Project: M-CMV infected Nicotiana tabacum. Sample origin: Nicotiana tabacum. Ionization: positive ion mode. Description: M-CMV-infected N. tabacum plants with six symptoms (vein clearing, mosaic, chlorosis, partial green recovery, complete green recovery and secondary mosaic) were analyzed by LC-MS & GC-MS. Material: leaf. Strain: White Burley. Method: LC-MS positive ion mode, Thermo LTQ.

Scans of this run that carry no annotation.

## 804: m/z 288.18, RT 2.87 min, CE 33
- Medium, 5 to 20%: 160.89 / 180.12 / 217.05 / 235.12
- Tall, over 20%: 252.94 / 270.79

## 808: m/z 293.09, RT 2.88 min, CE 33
- Medium, 5 to 20%: 180.18 / 185.06 / 208.44 / 209.22 / 219.19 / 230.83 / 232.27 / 238.80 / 242.26 / 245.28 / 245.99 / 246.91 / 250.21 / 256.64 / 260.00 / 263.56 / 265.20 / 265.95 / 278.05 / 283.98 / 284.70
- Tall, over 20%: 143.97 / 249.04 / 250.94 / 261.22 / 274.32 / 275.05 / 276.09

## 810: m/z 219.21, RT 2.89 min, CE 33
- Medium, 5 to 20%: 203.11
- Tall, over 20%: 202.10

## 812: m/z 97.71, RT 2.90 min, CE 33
- Short, up to 5%: 54.95 / 68.82
- Tall, over 20%: 97.92

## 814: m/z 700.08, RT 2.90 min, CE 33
- Short, up to 5%: 519.21 / 519.99
- Medium, 5 to 20%: 205.03 / 271.30 / 291.20 / 323.17 / 358.90 / 520.60
- Tall, over 20%: 234.92 / 341.21

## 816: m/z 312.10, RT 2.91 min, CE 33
- Medium, 5 to 20%: 162.89
- Tall, over 20%: 294.89

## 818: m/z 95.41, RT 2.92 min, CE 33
- Medium, 5 to 20%: 94.07
- Tall, over 20%: 94.89

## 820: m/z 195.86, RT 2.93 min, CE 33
- Short, up to 5%: 177.96
- Medium, 5 to 20%: 163.08 / 177.07 / 181.76
- Tall, over 20%: 163.95

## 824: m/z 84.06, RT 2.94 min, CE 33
- Tall, over 20%: 83.91

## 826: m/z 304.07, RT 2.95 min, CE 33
- Short, up to 5%: 285.40
- Medium, 5 to 20%: 286.30
- Tall, over 20%: 199.10 / 286.95

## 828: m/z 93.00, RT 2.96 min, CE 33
- Short, up to 5%: 60.91 / 63.90 / 75.01
- Tall, over 20%: 92.86

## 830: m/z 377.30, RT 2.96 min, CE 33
- Short, up to 5%: 360.27
- Medium, 5 to 20%: 244.08 / 359.25
- Tall, over 20%: 243.16

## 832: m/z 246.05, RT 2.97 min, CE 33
- Short, up to 5%: 201.08
- Medium, 5 to 20%: 199.14 / 228.93
- Tall, over 20%: 200.05

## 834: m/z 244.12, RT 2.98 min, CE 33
- Medium, 5 to 20%: 199.02 / 226.94
- Tall, over 20%: 197.96

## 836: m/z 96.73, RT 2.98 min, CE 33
- Short, up to 5%: 68.93 / 94.89
- Tall, over 20%: 96.95

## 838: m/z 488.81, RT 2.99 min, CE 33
- Medium, 5 to 20%: 198.03 / 200.10 / 245.13
- Tall, over 20%: 244.06 / 245.94

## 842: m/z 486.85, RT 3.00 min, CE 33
- Short, up to 5%: 311.29
- Tall, over 20%: 198.11 / 244.03

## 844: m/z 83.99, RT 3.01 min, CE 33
- Short, up to 5%: 83.01
- Tall, over 20%: 83.90

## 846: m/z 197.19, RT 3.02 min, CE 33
- Short, up to 5%: 180.00
- Medium, 5 to 20%: 150.97 / 163.96
- Tall, over 20%: 177.96 / 178.99

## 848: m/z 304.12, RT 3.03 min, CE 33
- Medium, 5 to 20%: 199.02 / 219.18 / 285.70
- Tall, over 20%: 286.91

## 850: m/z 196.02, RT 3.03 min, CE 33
- Medium, 5 to 20%: 150.03 / 163.96 / 177.13
- Tall, over 20%: 178.00

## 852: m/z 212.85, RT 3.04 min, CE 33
- Short, up to 5%: 72.83 / 87.84 / 90.91 / 120.01 / 121.05 / 127.94 / 129.01 / 139.02 / 149.15 / 152.98 / 155.04 / 169.05 / 170.06 / 171.08 / 178.14 / 184.36
- Medium, 5 to 20%: 166.35 / 167.13 / 180.16 / 183.67 / 185.23 / 196.19 / 198.95
- Tall, over 20%: 177.19 / 181.01 / 194.17 / 195.03

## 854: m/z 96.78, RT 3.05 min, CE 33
- Short, up to 5%: 68.85
- Tall, over 20%: 96.89

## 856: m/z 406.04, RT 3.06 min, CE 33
- Short, up to 5%: 151.14 / 167.04 / 191.13 / 389.05
- Tall, over 20%: 209.13 / 226.94

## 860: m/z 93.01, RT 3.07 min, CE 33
- Short, up to 5%: 74.92
- Tall, over 20%: 92.80

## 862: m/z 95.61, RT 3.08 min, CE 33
- Tall, over 20%: 94.86 / 95.88

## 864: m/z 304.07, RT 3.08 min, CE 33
- Medium, 5 to 20%: 199.03
- Tall, over 20%: 286.85

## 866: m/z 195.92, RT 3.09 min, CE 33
- Short, up to 5%: 177.12 / 177.96
- Medium, 5 to 20%: 181.67
- Tall, over 20%: 163.78

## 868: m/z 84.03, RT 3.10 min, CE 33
- Short, up to 5%: 83.03
- Tall, over 20%: 83.94

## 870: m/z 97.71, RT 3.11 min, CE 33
- Short, up to 5%: 54.97 / 68.79
- Tall, over 20%: 97.90

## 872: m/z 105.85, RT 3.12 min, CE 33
- Short, up to 5%: 59.89 / 72.89 / 86.99 / 87.85 / 88.89
- Tall, over 20%: 105.90

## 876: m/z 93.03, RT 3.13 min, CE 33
- Short, up to 5%: 60.96 / 73.00 / 74.96
- Tall, over 20%: 93.02

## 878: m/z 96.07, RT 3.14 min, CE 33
- Tall, over 20%: 94.95 / 95.87

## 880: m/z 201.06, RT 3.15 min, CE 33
- Short, up to 5%: 153.98
- Medium, 5 to 20%: 183.20
- Tall, over 20%: 184.20

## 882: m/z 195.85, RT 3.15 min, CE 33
- Short, up to 5%: 177.06 / 178.05 / 181.91
- Medium, 5 to 20%: 163.12
- Tall, over 20%: 163.81

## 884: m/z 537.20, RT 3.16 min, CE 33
- Short, up to 5%: 281.13 / 503.13
- Medium, 5 to 20%: 357.31
- Tall, over 20%: 343.21 / 375.13 / 519.20

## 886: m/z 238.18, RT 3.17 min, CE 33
- Short, up to 5%: 107.94 / 203.23
- Medium, 5 to 20%: 192.06 / 202.24 / 221.11
- Tall, over 20%: 95.79 / 110.00 / 220.13

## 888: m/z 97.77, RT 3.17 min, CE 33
- Short, up to 5%: 54.99 / 68.95 / 78.95
- Tall, over 20%: 97.85

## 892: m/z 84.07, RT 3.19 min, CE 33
- Short, up to 5%: 55.01
- Tall, over 20%: 83.79

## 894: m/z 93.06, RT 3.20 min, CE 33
- Short, up to 5%: 60.97
- Tall, over 20%: 92.98

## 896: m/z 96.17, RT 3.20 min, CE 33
- Tall, over 20%: 94.91 / 95.83

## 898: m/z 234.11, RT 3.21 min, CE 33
- Tall, over 20%: 217.08

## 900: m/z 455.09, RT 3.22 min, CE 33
- Tall, over 20%: 239.03

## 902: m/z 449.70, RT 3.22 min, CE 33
- Medium, 5 to 20%: 300.15 / 314.57 / 384.20 / 387.12 / 396.27 / 435.09
- Tall, over 20%: 257.96 / 270.93 / 283.34 / 295.48 / 301.38 / 310.69 / 335.24 / 371.06 / 391.25 / 392.23 / 401.01 / 403.13 / 404.03 / 412.14 / 413.51 / 414.61 / 417.36 / 418.29 / 420.67 / 430.21 / 431.42 / 432.52

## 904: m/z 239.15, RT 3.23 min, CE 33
- Medium, 5 to 20%: 90.78 / 100.25 / 102.93 / 104.80 / 105.94 / 109.91 / 160.81 / 171.05 / 177.02 / 189.89 / 201.90 / 203.26 / 210.16 / 212.26 / 222.98 / 231.18
- Tall, over 20%: 118.98 / 126.13 / 133.03 / 163.37 / 197.21 / 205.87 / 207.05 / 211.25 / 220.12 / 221.12 / 222.15 / 225.96

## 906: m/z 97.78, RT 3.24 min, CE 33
- Short, up to 5%: 54.81 / 68.80
- Tall, over 20%: 97.82

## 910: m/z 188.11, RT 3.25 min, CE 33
- Short, up to 5%: 171.02
- Tall, over 20%: 169.96

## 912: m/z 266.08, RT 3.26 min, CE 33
- Tall, over 20%: 231.00

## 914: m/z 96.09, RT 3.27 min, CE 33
- Tall, over 20%: 94.98 / 95.92

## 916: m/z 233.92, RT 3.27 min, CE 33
- Tall, over 20%: 216.98

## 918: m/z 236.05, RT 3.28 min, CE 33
- Short, up to 5%: 217.87
- Medium, 5 to 20%: 218.77
- Tall, over 20%: 158.97
